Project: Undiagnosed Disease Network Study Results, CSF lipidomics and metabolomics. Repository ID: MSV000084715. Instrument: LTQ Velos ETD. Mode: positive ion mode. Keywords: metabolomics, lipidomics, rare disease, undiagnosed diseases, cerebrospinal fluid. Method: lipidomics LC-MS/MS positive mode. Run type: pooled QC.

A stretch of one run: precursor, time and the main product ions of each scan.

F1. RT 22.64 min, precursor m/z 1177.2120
Dominant (over 20%) | 1041.0823, 1071.1669, 1128.5658, 1129.2583, 1142.4857, 1143.2316, 1145.0321, 1161.0774
Intermediate (5 to 20%) | 952.3468, 953.1679, 966.9743, 1040.2029, 1054.4775, 1055.1721, 1160.0125
Minor (up to 5%) | 1039.0105, 1163.2321, 1169.6375

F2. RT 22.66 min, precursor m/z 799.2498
Dominant (over 20%) | 184.0675, 781.7491
Intermediate (5 to 20%) | 739.6860
Minor (up to 5%) | 547.4731, 740.7001

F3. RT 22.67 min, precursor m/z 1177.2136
Dominant (over 20%) | 1040.1423, 1128.3049, 1142.1090
Intermediate (5 to 20%) | 952.0760, 966.1516, 1039.2694, 1054.1542, 1069.9946, 1127.5267, 1144.2008, 1160.1930
Minor (up to 5%) | 758.1471, 817.5583, 870.8663, 906.1335, 965.1118, 1069.0170, 1143.1595

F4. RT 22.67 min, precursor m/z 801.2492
Dominant (over 20%) | 184.0436
Intermediate (5 to 20%) | 185.1261, 782.7938, 783.7452
Minor (up to 5%) | 547.4241, 549.4154, 583.5186, 791.0414

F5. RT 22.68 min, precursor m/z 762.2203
Dominant (over 20%) | 281.0750, 282.0825, 283.0408, 284.0564, 430.1445, 431.1169, 432.0787, 433.1121, 504.1760, 505.1147, 506.1419, 507.1519, 638.6628
Intermediate (5 to 20%) | 285.0129, 343.0250, 357.1848, 429.1705, 503.1665

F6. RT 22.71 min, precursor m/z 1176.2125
Dominant (over 20%) | 1039.1371, 1127.2440, 1140.9924
Intermediate (5 to 20%) | 965.1182, 1038.4897, 1053.1029, 1069.0570, 1126.5767, 1143.0873, 1158.3074, 1159.1820
Minor (up to 5%) | 951.0992, 1091.6398

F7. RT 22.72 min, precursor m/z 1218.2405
Dominant (over 20%) | 521.7248, 573.2885, 796.5249, 797.6834, 823.8494, 841.9006, 982.7512, 1052.4474, 1091.0271, 1117.9261, 1123.9008, 1129.9812, 1133.6659, 1155.8328, 1158.5337, 1182.3477, 1199.8988, 1200.9111

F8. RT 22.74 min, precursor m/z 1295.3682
Dominant (over 20%) | 429.0145, 1261.2349
Intermediate (5 to 20%) | 340.9763, 355.1506, 356.3484, 357.2508, 430.0934, 431.1888, 503.0657, 1038.8015, 1245.4087, 1260.2852
Minor (up to 5%) | 281.1754, 371.1618, 373.1224, 504.2291, 505.1516, 578.3757

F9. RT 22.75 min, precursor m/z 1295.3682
Dominant (over 20%) | 355.1570, 429.0258, 1260.2346
Intermediate (5 to 20%) | 325.0268, 327.0345, 341.1389, 356.1996, 371.1642, 430.0866, 445.1946, 446.2532, 503.1443, 1258.9261
Minor (up to 5%) | 281.1448, 504.1442, 578.1090, 1021.3052, 1251.0330

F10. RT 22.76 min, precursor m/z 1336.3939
Dominant (over 20%) | 941.6434, 952.9812, 1016.8823, 1024.8169, 1026.1443, 1032.5992, 1040.2825, 1048.8383, 1140.9271, 1173.6385, 1181.0062, 1208.9808, 1225.5266, 1238.1650, 1248.4241, 1267.9635, 1279.6410, 1282.0413

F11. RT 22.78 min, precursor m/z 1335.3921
Dominant (over 20%) | 398.9886, 535.1215, 621.3836, 762.8472, 766.6186, 820.7217, 979.7088, 988.0477, 1127.6212, 1134.6459, 1217.3518, 1243.6703, 1244.3049, 1247.1353, 1250.7903, 1275.7162, 1289.7395, 1326.2115

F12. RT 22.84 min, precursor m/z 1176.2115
Dominant (over 20%) | 509.2480, 1040.9998, 1129.0316, 1145.2471, 1161.2236
Intermediate (5 to 20%) | 885.6346, 894.7280, 1055.2196, 1071.2124, 1119.8884, 1142.6506, 1143.2875, 1160.2893
Minor (up to 5%) | 827.8650, 828.5250, 1093.5460, 1136.0244, 1164.2495

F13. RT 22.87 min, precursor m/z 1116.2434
Dominant (over 20%) | 533.2274, 825.5702, 826.6527, 905.1367, 979.1584, 993.3057, 1028.2089, 1067.1642, 1083.1814, 1099.3273
Intermediate (5 to 20%) | 612.7406, 614.8680, 817.6299, 827.6469, 1058.8138, 1075.1172, 1081.0596, 1097.9250

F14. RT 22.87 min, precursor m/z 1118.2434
Dominant (over 20%) | 613.6946, 907.1255, 949.7961, 981.2482, 995.1981, 1029.6123, 1032.3053, 1033.4656, 1069.2593, 1070.3988, 1076.1597, 1080.3794, 1083.3595, 1085.1968, 1100.5677, 1101.3680
Intermediate (5 to 20%) | 614.7039, 1058.3037

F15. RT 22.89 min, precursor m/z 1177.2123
Dominant (over 20%) | 509.3203, 1040.2079, 1092.1537, 1128.1266, 1142.4418, 1144.2825, 1159.2278, 1160.2733
Intermediate (5 to 20%) | 835.6906, 910.5879, 922.7203, 1048.8085, 1054.3035, 1069.5741, 1070.3054, 1088.9816, 1126.9565, 1140.4432

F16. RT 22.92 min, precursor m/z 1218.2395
Dominant (over 20%) | 573.2705, 574.2210, 575.5016, 593.2949, 899.0356, 1136.9270, 1177.0712
Intermediate (5 to 20%) | 745.6030, 970.9146, 1030.7936, 1113.7009, 1156.5636, 1159.0127, 1160.8750, 1161.5854, 1166.9542, 1183.7550, 1200.7975

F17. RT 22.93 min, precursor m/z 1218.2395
Dominant (over 20%) | 573.2805, 574.2832
Intermediate (5 to 20%) | 548.4980, 591.1801, 633.4188, 759.0938, 933.6420, 1048.6964, 1068.0195, 1129.3671, 1132.9674, 1133.6085, 1146.4817, 1157.7351, 1159.3044, 1180.5875, 1199.8196, 1200.8246

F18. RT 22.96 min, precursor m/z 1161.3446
Dominant (over 20%) | 355.1207, 356.1763, 429.1893, 430.1255, 431.1043, 505.0988, 581.6109, 1111.8545, 1112.7260, 1113.3748, 1127.3795
Intermediate (5 to 20%) | 357.2192, 445.1509, 504.1326, 611.3096, 692.5422, 1042.7443, 1102.0892

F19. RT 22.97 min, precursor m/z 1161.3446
Dominant (over 20%) | 285.1678, 429.1760, 1111.1055, 1112.3655, 1126.4062
Intermediate (5 to 20%) | 281.2286, 341.1600, 355.0855, 356.3304, 371.1307, 430.2668, 503.1756, 504.2847, 578.2113, 836.8237, 893.7925, 1122.0524, 1125.5240

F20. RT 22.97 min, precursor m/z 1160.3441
Dominant (over 20%) | 355.0684, 429.2289, 503.2210, 1110.3711, 1111.2524
Intermediate (5 to 20%) | 281.0771, 340.9657, 370.9894, 445.1254, 577.2117, 593.5065, 747.2711, 810.9307, 1095.3016, 1117.7357, 1123.6315, 1125.3771, 1142.7882

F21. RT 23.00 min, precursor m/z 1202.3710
Dominant (over 20%) | 835.7089, 836.7938, 958.7542, 1003.1677, 1114.0342, 1183.9286, 1184.6008
Intermediate (5 to 20%) | 591.1944, 738.4600, 778.6767, 838.7948, 839.9307, 844.8782, 874.8709, 1014.8648, 1117.9253, 1142.9562, 1186.8575

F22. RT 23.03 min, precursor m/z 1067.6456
Dominant (over 20%) | 843.3959, 899.4572, 955.5199
Intermediate (5 to 20%) | 787.3314, 1011.5800
Minor (up to 5%) | 169.1005, 171.8051, 179.0434, 219.2139, 349.0054, 825.5945, 1002.8390

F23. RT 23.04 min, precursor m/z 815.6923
Dominant (over 20%) | 184.0406, 185.0570, 797.6772
Intermediate (5 to 20%) | 186.0535

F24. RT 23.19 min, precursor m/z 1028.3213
Dominant (over 20%) | 237.0800, 238.0805
Intermediate (5 to 20%) | 223.0643, 239.0766, 311.0990
Minor (up to 5%) | 163.0610, 207.0695, 312.0999

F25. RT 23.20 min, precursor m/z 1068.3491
Dominant (over 20%) | 1013.7112
Intermediate (5 to 20%) | 957.6844, 1012.6912
Minor (up to 5%) | 789.6251, 1011.4138

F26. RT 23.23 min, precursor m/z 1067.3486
Dominant (over 20%) | 1012.5909
Intermediate (5 to 20%) | 503.2369, 759.5515, 787.4969, 956.5307
Minor (up to 5%) | 784.4831, 812.6181, 837.8111, 860.3094, 900.3845, 930.6226, 955.5647, 1011.4540, 1013.5570

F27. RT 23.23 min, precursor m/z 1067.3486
Dominant (over 20%) | 1011.6310
Intermediate (5 to 20%) | 955.5693
Minor (up to 5%) | 982.8399, 1007.8923, 1012.4628, 1048.3785, 1049.7754

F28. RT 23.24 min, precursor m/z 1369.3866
Dominant (over 20%) | 355.0400, 429.1056, 431.0342, 1333.4181, 1334.6062, 1335.4703
Intermediate (5 to 20%) | 281.0218, 341.0813, 356.0653, 371.2627, 430.1097, 445.2088, 503.0755, 504.1797, 505.1351, 650.9797, 1319.2369
Minor (up to 5%) | 282.0342

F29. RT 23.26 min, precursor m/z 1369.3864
Dominant (over 20%) | 355.1034, 429.1124, 430.0937, 503.2141, 504.1270, 1333.1360, 1334.3464
Intermediate (5 to 20%) | 280.9558, 324.9669, 341.1912, 342.0076, 356.0069, 445.2169, 1051.8918, 1318.2682, 1332.3899
Minor (up to 5%) | 327.0327, 1226.6561

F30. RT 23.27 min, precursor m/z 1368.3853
Dominant (over 20%) | 341.1154, 355.0376, 429.0621, 503.0211, 1332.4785, 1333.3419
Intermediate (5 to 20%) | 281.0643, 358.8686, 371.1080, 445.2066, 577.2493, 651.1285, 1111.2980, 1188.6698, 1317.1449, 1351.0146
Minor (up to 5%) | 325.0679, 963.2689

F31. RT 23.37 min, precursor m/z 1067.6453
Dominant (over 20%) | 899.4586, 955.5203
Intermediate (5 to 20%) | 1011.5838
Minor (up to 5%) | 843.3931

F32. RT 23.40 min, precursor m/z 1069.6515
Dominant (over 20%) | 901.4656, 956.5261, 957.5270
Intermediate (5 to 20%) | 900.4622, 1013.5923
Minor (up to 5%) | 844.4015, 845.4022

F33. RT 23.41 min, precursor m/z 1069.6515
Dominant (over 20%) | 1012.9014, 1013.5905
Intermediate (5 to 20%) | 957.5440
Minor (up to 5%) | 956.5396

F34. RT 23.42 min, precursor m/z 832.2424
Dominant (over 20%) | 149.0453, 221.0850, 281.0521, 299.0625, 341.0188, 355.0709, 415.0380
Intermediate (5 to 20%) | 147.0661, 207.0330, 225.0436, 239.0958, 266.9998, 285.0106, 326.9670, 344.9776, 359.0297, 400.9857, 429.0899

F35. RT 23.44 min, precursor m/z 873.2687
Dominant (over 20%) | 309.3271, 710.4500, 711.6149, 787.4622, 789.6968, 796.7082, 813.1227, 813.9974, 814.7869, 837.9958, 838.8725, 854.8096, 855.5416, 856.6072, 858.6988
Intermediate (5 to 20%) | 469.3604, 689.4391, 788.4504

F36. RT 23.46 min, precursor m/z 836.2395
Dominant (over 20%) | 283.0467, 355.0690, 356.0645, 357.0794, 358.0854, 359.0732, 776.6719
Intermediate (5 to 20%) | 281.0060, 282.0366, 430.0807, 431.0485, 432.1542, 433.1505, 505.0939, 506.1398, 507.1462, 777.7238, 819.0009

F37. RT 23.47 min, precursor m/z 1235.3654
Dominant (over 20%) | 355.0945, 429.0623, 431.1534, 505.1784, 1186.6987, 1187.3510, 1201.2942
Intermediate (5 to 20%) | 281.0107, 341.1095, 342.0609, 356.1757, 371.2419, 430.1398, 503.2239, 504.2864, 948.7125, 1185.4429, 1200.0732

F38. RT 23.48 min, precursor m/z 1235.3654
Dominant (over 20%) | 355.1221, 429.1003, 1185.6472, 1186.2627, 1200.3369
Intermediate (5 to 20%) | 280.9924, 282.0129, 356.0656, 430.0020, 503.1935, 504.0096, 1150.6256, 1175.8820, 1184.5759
Minor (up to 5%) | 652.2966, 658.2568, 726.2604, 964.2296

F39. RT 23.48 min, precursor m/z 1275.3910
Dominant (over 20%) | 355.1144, 548.0753, 855.8555, 972.0060, 1026.1925, 1126.4045, 1188.0983, 1222.1959, 1239.1163, 1241.0576, 1258.4338, 1259.1407
Intermediate (5 to 20%) | 628.5620, 630.1679, 883.7523, 977.8666, 1000.6420, 1225.4819

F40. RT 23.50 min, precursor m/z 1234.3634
Dominant (over 20%) | 355.1081, 429.1009, 503.0522, 1184.4932, 1185.3088, 1199.1656
Intermediate (5 to 20%) | 324.9717, 341.0081, 519.1187, 577.2101, 713.5309, 946.8398, 1090.7855, 1091.6910, 1149.7017, 1156.8627, 1174.9573
Minor (up to 5%) | 873.2960

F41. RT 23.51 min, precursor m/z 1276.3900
Dominant (over 20%) | 465.4586, 493.3321, 994.6703, 1028.1991, 1043.7476, 1193.9734, 1195.8467, 1219.0955, 1221.7311, 1259.6995, 1260.7343
Intermediate (5 to 20%) | 985.7653, 1101.9906, 1149.0305, 1188.4086, 1189.0624, 1227.1312, 1237.0540

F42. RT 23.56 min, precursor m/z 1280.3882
Dominant (over 20%) | 326.9866, 824.6810, 1028.0295, 1028.9137, 1195.8210, 1219.4076, 1220.1740, 1220.9673, 1234.2994, 1236.8281, 1240.3594, 1244.4504, 1250.1213, 1261.7738, 1263.2416, 1264.9673, 1271.8314
Intermediate (5 to 20%) | 832.9196

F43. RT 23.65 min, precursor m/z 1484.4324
Dominant (over 20%) | 389.1543, 523.1177, 825.3433, 957.5199, 1118.1030, 1201.8442, 1353.3060, 1424.6099, 1429.2124, 1467.4537
Intermediate (5 to 20%) | 833.2297, 1064.1420, 1113.4983, 1369.4174, 1400.7438, 1407.9424, 1426.1149, 1449.0582

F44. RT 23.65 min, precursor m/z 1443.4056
Dominant (over 20%) | 355.1426, 429.1473, 430.1445, 504.2313, 1407.6362, 1408.5538, 1409.3633
Intermediate (5 to 20%) | 341.0662, 356.1051, 357.0830, 371.1265, 431.1168, 445.2885, 503.0947, 505.1775, 577.5794, 1392.8613
Minor (up to 5%) | 446.0771

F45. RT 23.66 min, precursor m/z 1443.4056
Dominant (over 20%) | 355.1252, 429.1631, 1407.0787, 1407.7772, 1408.4243
Intermediate (5 to 20%) | 325.0537, 341.1017, 356.0923, 369.1919, 415.1180, 430.1781, 445.1442, 446.1566, 503.1208, 504.1175, 577.1410, 1186.3103, 1392.1597

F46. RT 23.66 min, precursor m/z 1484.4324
Dominant (over 20%) | 673.5595, 752.6023, 1069.7291, 1156.3994, 1255.3997, 1262.5035, 1334.0052, 1343.0990, 1348.1221, 1394.3280, 1399.6934, 1424.3966, 1441.4890, 1449.2200, 1453.2230, 1458.5740, 1465.5748, 1466.8207

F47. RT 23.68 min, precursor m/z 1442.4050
Dominant (over 20%) | 355.0475, 429.1166, 503.2164, 1405.8267, 1406.8090, 1407.4874
Intermediate (5 to 20%) | 326.9682, 341.1131, 445.1388, 577.1881, 725.1586, 1163.8536, 1185.3248, 1258.0509, 1379.2393, 1384.5438, 1391.1561, 1424.0154

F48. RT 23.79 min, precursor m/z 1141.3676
Dominant (over 20%) | 797.5146, 1003.9837, 1007.8030, 1029.1847, 1057.6998, 1082.4097, 1088.6989, 1124.6692
Intermediate (5 to 20%) | 465.3425, 503.2601, 799.6986, 802.3926, 838.8480, 897.7393, 935.8402, 1032.7207, 1054.1835, 1083.6635

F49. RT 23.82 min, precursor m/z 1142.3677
Dominant (over 20%) | 497.5242, 519.0751, 677.4224, 749.5427, 806.6158, 834.5093, 863.8671, 864.8854, 932.5958, 957.3773, 1084.3848, 1093.9497, 1104.0278, 1107.6390, 1115.0175, 1126.0906, 1126.9877, 1132.5958

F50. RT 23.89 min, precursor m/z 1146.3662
Dominant (over 20%) | 668.9510, 923.8998, 1057.1984, 1058.1342, 1058.9012, 1060.8674, 1061.7769, 1086.9110, 1087.9382, 1088.7343, 1110.6890, 1128.2253, 1129.0345, 1137.3972
Intermediate (5 to 20%) | 801.6367, 866.5986, 1010.8187, 1130.3060

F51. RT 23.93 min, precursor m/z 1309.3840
Dominant (over 20%) | 355.1020, 429.0699, 503.0789, 1260.1414, 1261.2095, 1275.3794
Intermediate (5 to 20%) | 281.0634, 341.1557, 356.1095, 357.0978, 430.1633, 431.1247, 504.1560, 505.1537, 1214.7590, 1221.8660, 1259.1238, 1274.7279

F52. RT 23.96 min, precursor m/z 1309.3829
Dominant (over 20%) | 355.0327, 429.0466, 1260.1763
Intermediate (5 to 20%) | 282.0253, 341.0222, 356.0627, 371.0974, 430.0456, 503.0528, 504.0359, 577.2143, 1020.6514, 1259.0125, 1274.3131
Minor (up to 5%) | 327.0289, 656.4530, 799.9264, 1251.9701

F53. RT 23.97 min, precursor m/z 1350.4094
Dominant (over 20%) | 920.8953, 988.7225, 1059.8989, 1060.5051, 1154.3900, 1164.8142, 1206.7206, 1277.1849, 1291.6395, 1302.6433, 1308.7412, 1333.0515
Intermediate (5 to 20%) | 1030.4609, 1122.4022, 1192.0813, 1244.7234, 1247.6527, 1299.7329

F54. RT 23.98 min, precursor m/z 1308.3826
Dominant (over 20%) | 354.9890, 429.0281, 503.1454, 1258.5220, 1259.3412, 1273.3572
Intermediate (5 to 20%) | 281.1366, 325.0546, 341.0154, 358.9888, 369.0687, 371.3105, 445.0829, 577.2109, 799.1223, 1243.2516, 1252.1906, 1257.4929

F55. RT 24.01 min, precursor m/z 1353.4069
Dominant (over 20%) | 907.6086, 921.7831, 996.0133, 999.5464, 1021.6943, 1102.4445, 1115.1302, 1132.5663, 1191.3059, 1203.3453, 1225.6893, 1263.1921, 1278.8910, 1292.8306, 1320.9739, 1325.9517, 1335.8013, 1344.2136

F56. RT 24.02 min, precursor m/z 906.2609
Dominant (over 20%) | 149.0455, 221.0852, 225.0438, 281.0523, 285.0108, 299.0628, 341.0191, 355.0713, 359.0300, 400.9860, 429.0904
Intermediate (5 to 20%) | 147.0663, 207.0332, 239.0959, 267.0001, 342.0197, 356.0718, 415.0384

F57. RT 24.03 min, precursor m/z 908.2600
Dominant (over 20%) | 147.0662, 149.0452, 221.0849, 225.0437, 239.0955, 281.0517, 282.0526, 285.0108, 299.0624, 341.0186, 342.0191, 343.0171, 355.0710, 356.0721, 357.0687, 359.0298, 360.0296, 361.0272

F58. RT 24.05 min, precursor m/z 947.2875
Dominant (over 20%) | 558.2963, 600.4520, 662.5432, 819.9045, 837.7155, 859.7838, 861.9617, 864.8380, 873.2902, 887.7748, 888.8729, 889.9078, 911.1545, 911.7871, 912.6977, 926.6479, 928.9523, 930.8405

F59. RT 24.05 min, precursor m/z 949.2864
Dominant (over 20%) | 650.9338, 696.2647, 863.7332, 864.7974, 888.6835, 889.7632, 890.9675, 898.6987, 912.9970, 931.7955, 932.7936
Intermediate (5 to 20%) | 283.2376, 531.4500, 565.6996, 763.5622, 840.7139, 911.7432, 930.7813

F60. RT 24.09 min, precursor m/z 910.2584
Dominant (over 20%) | 149.0454, 221.0850, 222.0853, 223.0813, 225.0436, 281.0522, 283.0491, 285.0106, 299.0620, 341.0192, 342.0195, 343.0166, 355.0701, 356.0717, 357.0683, 358.0703, 360.0303, 361.0283

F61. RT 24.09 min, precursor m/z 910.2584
Dominant (over 20%) | 355.0790, 356.0988, 357.0816, 429.1123, 430.1360, 431.0874, 432.1057, 433.0942
Intermediate (5 to 20%) | 281.1154, 283.0658, 341.0790, 342.0426, 343.0485, 358.0825, 359.0545, 850.7205, 892.8325, 893.5016

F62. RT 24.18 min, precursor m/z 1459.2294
Dominant (over 20%) | 1249.0024, 1323.0349, 1336.3356, 1337.1078, 1353.0864, 1411.0930, 1426.8838, 1442.9773
Intermediate (5 to 20%) | 1161.0283, 1234.9521, 1248.2277, 1263.1542, 1322.2041, 1352.3311, 1410.2604, 1424.4032, 1425.0848
Minor (up to 5%) | 1234.1848

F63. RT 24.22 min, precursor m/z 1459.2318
Dominant (over 20%) | 1233.7902, 1248.0719, 1321.8197, 1335.1222, 1336.0179, 1351.9945, 1410.0181, 1424.0132
Intermediate (5 to 20%) | 1160.0521, 1247.2372, 1262.0375, 1351.0768, 1409.1479, 1425.3635, 1426.1654, 1442.0393
Minor (up to 5%) | 1261.0679, 1441.1644

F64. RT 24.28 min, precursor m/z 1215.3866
Dominant (over 20%) | 1131.0176, 1131.8116, 1158.0646, 1165.2097, 1173.9645, 1197.9608, 1198.7513
Intermediate (5 to 20%) | 519.1478, 834.0458, 931.5344, 933.9969, 963.1034, 989.1962, 1100.0298, 1113.1155, 1128.5966, 1138.2311, 1176.4780

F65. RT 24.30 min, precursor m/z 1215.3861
Dominant (over 20%) | 813.8124, 836.7629, 900.1440, 906.8231, 932.7281, 1039.6743, 1065.6406, 1074.8171, 1099.2596, 1121.6169, 1127.1394, 1130.0308, 1154.5400, 1155.8696, 1179.0476, 1193.4832, 1197.1395, 1198.0612

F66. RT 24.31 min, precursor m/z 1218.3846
Dominant (over 20%) | 384.4515, 633.3615, 668.9816, 768.6174, 787.6411, 966.5316, 1042.2026, 1054.8740, 1057.6986, 1102.1284, 1118.1537, 1124.1296, 1133.0885, 1156.4041, 1162.1188, 1167.5571, 1182.1395, 1201.4991

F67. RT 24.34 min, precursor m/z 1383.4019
Dominant (over 20%) | 355.1611, 429.0251, 503.1064, 1334.4413, 1335.3444, 1349.3627
Intermediate (5 to 20%) | 341.0807, 356.0518, 357.1356, 430.1859, 431.0585, 504.2659, 505.0030, 651.0544, 1319.0514, 1324.0233, 1333.5341
Minor (up to 5%) | 372.0483

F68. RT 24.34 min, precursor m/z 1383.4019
Dominant (over 20%) | 355.0737, 429.1677, 430.0471, 503.0679, 1333.3621, 1334.2101
Intermediate (5 to 20%) | 325.0784, 341.0050, 356.1050, 445.2173, 446.0957, 504.1591, 577.2178, 578.1860, 1318.2452, 1332.3564, 1347.7682, 1348.4214

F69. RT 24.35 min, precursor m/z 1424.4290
Dominant (over 20%) | 1091.9894, 1177.0356, 1237.6990, 1337.1389, 1349.1497, 1363.3689, 1389.1152, 1395.0828, 1407.3461
Intermediate (5 to 20%) | 1004.9951, 1071.1246, 1075.1802, 1089.9249, 1099.4047, 1275.0120, 1357.1278, 1366.3269, 1408.3922

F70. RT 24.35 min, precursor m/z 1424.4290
Dominant (over 20%) | 609.1967, 639.3844, 851.3760, 1081.8379, 1090.0135, 1098.2030, 1126.1804, 1171.2646, 1182.1957, 1248.1436, 1325.8839, 1347.9685, 1350.0446, 1371.2754, 1372.2749, 1388.7612, 1405.6053, 1407.3204

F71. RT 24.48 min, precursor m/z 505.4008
Dominant (over 20%) | 281.0128, 283.0022, 417.0498, 445.2126, 447.2025, 487.3764, 488.2419, 496.7979, 497.4831
Intermediate (5 to 20%) | 253.1404, 282.0670, 299.1287, 342.2962, 389.0760, 417.9988, 446.1475, 449.2586, 469.3559

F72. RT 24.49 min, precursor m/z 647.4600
Dominant (over 20%) | 647.4613
Intermediate (5 to 20%) | 441.2935
Minor (up to 5%) | 147.1176, 189.1645, 291.1157, 347.1787, 385.2307, 403.2414, 442.2971, 591.3992, 592.4023

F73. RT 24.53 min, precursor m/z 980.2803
Dominant (over 20%) | 147.0665, 149.0456, 221.0854, 225.0441, 239.0962, 281.0526, 285.0111, 299.0631, 341.0194, 355.0715, 359.0303, 415.0388
Intermediate (5 to 20%) | 207.0334, 282.0529, 342.0198, 356.0721, 400.9864, 429.0906

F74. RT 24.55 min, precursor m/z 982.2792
Dominant (over 20%) | 147.0660, 149.0454, 221.0851, 222.0855, 225.0438, 281.0522, 282.0523, 283.0497, 285.0110, 299.0629, 341.0190, 342.0193, 343.0171, 355.0711, 356.0719, 357.0686, 359.0299, 415.0386
